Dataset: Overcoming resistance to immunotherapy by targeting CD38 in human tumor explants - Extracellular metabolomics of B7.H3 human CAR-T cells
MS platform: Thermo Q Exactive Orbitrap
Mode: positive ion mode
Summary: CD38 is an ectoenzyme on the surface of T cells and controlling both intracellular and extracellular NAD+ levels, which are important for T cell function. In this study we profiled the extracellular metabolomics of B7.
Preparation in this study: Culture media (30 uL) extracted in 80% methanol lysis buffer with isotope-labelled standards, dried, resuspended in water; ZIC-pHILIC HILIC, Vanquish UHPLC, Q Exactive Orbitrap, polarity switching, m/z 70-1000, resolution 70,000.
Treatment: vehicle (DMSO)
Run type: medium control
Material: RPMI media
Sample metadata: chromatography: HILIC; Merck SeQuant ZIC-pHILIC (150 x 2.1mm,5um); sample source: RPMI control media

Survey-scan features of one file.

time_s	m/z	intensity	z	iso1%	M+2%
235	222.080	3.8e5	-	-	-
236	296.124	8.4e5	-	-	-
236	310.114	7.8e5	-	-	-
236	235.137	7.7e5	-	-	-
236	385.133	7.4e5	-	-	-
236	335.079	4.1e5	-	-	-
238	190.108	2.4e6	1	10	-
238	74.060	2.0e6	-	-	-
238	196.061	1.2e6	-	-	-
238	158.081	1.1e6	-	-	-
238	197.065	5.9e5	-	-	-
238	220.082	4.6e5	-	-	-
238	279.159	4.5e5	-	-	-
239	85.076	8.0e5	-	-	-
239	103.087	4.5e5	-	-	-
239	210.088	4.4e5	-	-	-
240	215.067	2.1e6	-	-	-
240	186.160	3.9e5	-	-	-
241	197.129	1.8e6	-	-	-
241	343.114	1.6e6	-	-	-
241	217.082	8.8e5	-	-	-
241	357.088	8.0e5	-	-	-
241	291.116	5.4e5	-	-	-
241	186.113	4.7e5	-	-	-
242	381.155	1.4e6	1	19	-
242	280.062	1.2e6	-	-	-
242	114.055	8.1e5	-	-	-
242	175.083	7.7e5	-	-	-
242	410.138	7.3e5	-	-	-
242	243.061	6.2e5	-	-	-
243	206.104	5.8e5	-	-	-
243	203.103	3.5e5	-	-	-
245	301.041	8.9e5	-	-	-
246	230.066	3.0e6	1	11	-
246	257.113	2.6e6	1	13	-
246	154.050	1.1e6	-	-	-
246	140.107	8.1e5	-	-	-
246	319.114	6.1e5	-	-	-
246	155.093	5.5e5	-	-	-
246	140.071	5.3e5	-	-	-
246	465.133	4.7e5	-	-	-
246	241.082	4.4e5	-	-	-
246	171.149	3.7e5	-	-	-
247	229.082	1.7e6	-	-	-
247	213.099	1.6e6	-	-	-
247	212.056	5.8e5	-	-	-
247	91.054	4.1e5	-	-	-
247	295.033	3.8e5	-	-	-
248	252.108	3.3e6	1	11	-
248	254.064	1.6e6	-	-	-
248	214.091	1.3e6	-	-	-
248	194.085	6.4e5	-	-	-
248	258.074	5.7e5	-	-	-
248	112.112	5.5e5	-	-	-
248	145.097	5.4e5	-	-	-
248	336.056	5.0e5	-	-	-
248	260.077	5.0e5	-	-	-
248	140.034	4.6e5	-	-	-
248	229.056	4.4e5	-	-	-
248	223.119	3.5e5	-	-	-
248	133.076	3.4e5	-	-	-
249	140.082	2.1e6	-	-	-
249	179.093	1.8e6	-	-	-
249	228.087	1.2e6	-	-	-
249	139.087	1.1e6	-	-	-
249	194.081	8.9e5	-	-	-
249	149.082	7.9e5	-	-	-
249	148.087	6.3e5	-	-	-
249	482.216	5.8e5	-	-	-
249	165.077	5.5e5	-	-	-
249	161.082	4.6e5	-	-	-
249	153.058	4.0e5	-	-	-
249	264.144	3.4e5	-	-	-
249	87.055	3.4e5	-	-	-
250	73.076	3.3e6	-	-	-
250	215.139	3.2e6	1	14	-
250	98.071	2.8e6	-	-	-
250	137.082	2.6e6	-	-	-
250	114.092	2.6e6	1	9	-
250	101.071	1.6e6	-	-	-
250	97.076	1.5e6	-	-	-
250	151.098	1.4e6	-	-	-
250	163.098	1.2e6	-	-	-
250	193.109	1.2e6	-	-	-
250	123.067	9.4e5	-	-	-
250	175.098	8.3e5	-	-	-
250	151.087	7.5e5	-	-	-
250	165.114	7.5e5	-	-	-
250	217.119	6.5e5	-	-	-
250	224.013	6.1e5	-	-	-
250	169.109	6.0e5	-	-	-
250	444.143	5.9e5	-	-	-
250	141.077	5.6e5	-	-	-
250	178.098	5.2e5	-	-	-
250	197.104	5.0e5	-	-	-
250	152.093	4.6e5	-	-	-
250	205.109	4.5e5	-	-	-
250	216.124	4.1e5	-	-	-
250	211.119	3.8e5	-	-	-
250	183.088	3.6e5	-	-	-
